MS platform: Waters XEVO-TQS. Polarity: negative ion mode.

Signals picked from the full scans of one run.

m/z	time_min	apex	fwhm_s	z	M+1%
479.299	12.82	2.2e6	26	-	-
284.502	12.82	1.9e6	32	-	-
92.695	12.82	1.9e6	69	-	-
227.398	12.87	2.1e6	21	-	-
283.862	12.91	2.1e6	21	-	-
269.010	12.91	2.0e6	45	-	-
136.936	12.91	1.8e6	116	-	-
265.105	12.91	1.8e6	69	-	-
172.788	12.91	1.6e6	34	-	-
172.724	12.96	2.2e6	92	-	-
266.641	12.96	2.2e6	71	-	-
88.918	12.96	2.0e6	34	-	-
119.073	12.96	1.7e6	26	-	-
170.740	12.96	1.6e6	63	-	-
201.214	13.00	1.8e6	21	-	-
266.577	13.00	1.7e6	50	-	-
170.548	13.04	2.0e6	21	-	-
217.923	13.04	1.9e6	29	-	-
269.074	13.04	1.9e6	37	-	-
146.923	13.04	1.8e6	134	-	-
138.152	13.04	1.7e6	26	-	-
216.771	13.09	1.3e7	95	-	-
216.835	13.09	1.2e7	134	-	-
217.411	13.09	3.2e6	66	-	-
201.150	13.09	1.7e6	24	-	-
284.182	13.09	1.7e6	18	-	-
115.232	13.09	1.6e6	18	-	-
216.642	13.13	8.8e6	113	-	-
241.098	13.13	2.3e6	18	-	-
146.667	13.13	2.2e6	50	-	-
267.346	13.13	2.0e6	26	-	-
284.310	13.13	1.7e6	37	-	-
264.657	13.13	1.7e6	47	-	-
135.975	13.13	1.6e6	34	-	-
171.828	13.22	2.5e6	18	-	-
170.932	13.22	2.4e6	32	-	-
170.612	13.22	2.2e6	29	-	-
172.660	13.22	2.0e6	108	-	-
478.787	13.26	2.2e6	45	-	-
137.064	13.26	2.0e6	45	-	-
576.276	13.26	1.7e6	21	-	-
171.380	13.26	1.7e6	18	-	-
169.011	13.31	2.3e6	74	-	-
169.203	13.31	2.2e6	21	-	-
157.103	13.31	2.1e6	34	-	-
168.691	13.31	1.9e6	37	-	-
156.975	13.35	1.9e6	50	-	-
147.179	13.39	1.8e6	16	-	-
172.404	13.39	1.7e6	24	-	-
114.784	13.44	2.3e6	79	-	-
451.774	13.44	2.1e6	40	-	-
168.563	13.44	1.7e6	37	-	-
172.148	13.44	1.7e6	21	-	-
134.951	13.44	1.6e6	42	-	-
170.676	13.48	2.2e6	8	-	-
168.883	13.48	2.1e6	21	-	-
171.892	13.48	1.7e6	26	-	-
367.211	13.48	1.6e6	32	-	-
172.916	13.53	1.7e6	66	-	-
171.764	13.53	1.7e6	66	-	-
576.340	13.53	1.7e6	29	-	-
61.451	13.53	1.6e6	121	-	-
171.060	13.57	2.4e6	58	-	-
200.829	13.57	1.7e6	34	-	-
632.348	13.61	1.8e6	16	-	-
450.622	13.66	6.2e6	18	-	-
136.104	13.66	2.3e6	37	-	-
151.725	13.66	1.9e6	76	-	-
136.808	13.66	1.6e6	16	-	-
93.208	13.70	2.1e6	74	-	-
172.276	13.70	2.1e6	16	-	-
170.548	13.75	2.4e6	18	-	-
200.894	13.75	1.9e6	63	-	-
137.000	13.75	1.9e6	55	-	-
266.513	13.75	1.6e6	18	-	-
201.278	13.79	1.7e6	24	-	-
172.532	13.83	2.6e6	21	-	-
157.039	13.83	2.1e6	24	-	-
135.911	13.83	1.7e6	53	-	-
168.627	13.83	1.6e6	71	-	-
164.850	13.88	1.8e6	63	-	-
266.961	13.88	1.6e6	32	-	-
266.833	13.92	1.9e6	40	-	-
146.539	13.92	1.7e6	55	-	-
479.491	13.92	1.6e6	40	-	-
267.282	13.97	2.8e6	18	-	-
147.115	14.01	2.2e6	16	-	-
226.886	14.01	2.0e6	34	-	-
136.872	14.01	1.8e6	95	-	-
268.690	14.05	1.8e6	24	-	-
269.074	14.14	2.0e6	29	-	-
116.833	14.14	1.7e6	32	-	-
478.851	14.18	1.8e6	18	-	-
170.676	14.18	1.7e6	50	-	-
266.769	14.27	2.2e6	40	-	-
266.897	14.32	2.3e6	92	-	-
478.979	14.32	2.1e6	53	-	-
266.641	14.32	1.8e6	63	-	-
264.721	14.36	2.1e6	32	-	-
180.471	14.36	1.9e6	32	-	-
172.020	14.36	1.9e6	55	-	-
477.635	14.36	1.9e6	34	-	-
116.961	14.36	1.6e6	82	-	-
266.577	14.40	1.8e6	21	-	-
92.631	14.45	1.6e6	26	-	-
147.051	14.49	2.6e6	29	-	-
171.764	14.49	1.9e6	32	-	-
186.873	14.49	1.6e6	26	-	-
151.597	14.54	1.8e6	42	-	-
632.284	14.54	1.6e6	16	-	-
479.171	14.58	2.3e6	21	-	-
268.882	14.58	1.9e6	32	-	-
479.299	14.58	1.8e6	29	-	-
255.758	14.62	2.7e6	42	-	-
264.913	14.62	2.1e6	21	-	-
479.555	14.62	1.8e6	21	-	-
137.064	14.62	1.6e6	26	-	-
147.115	14.67	2.1e6	13	-	-
181.175	14.67	1.7e6	11	-	-
172.532	14.71	2.4e6	24	-	-
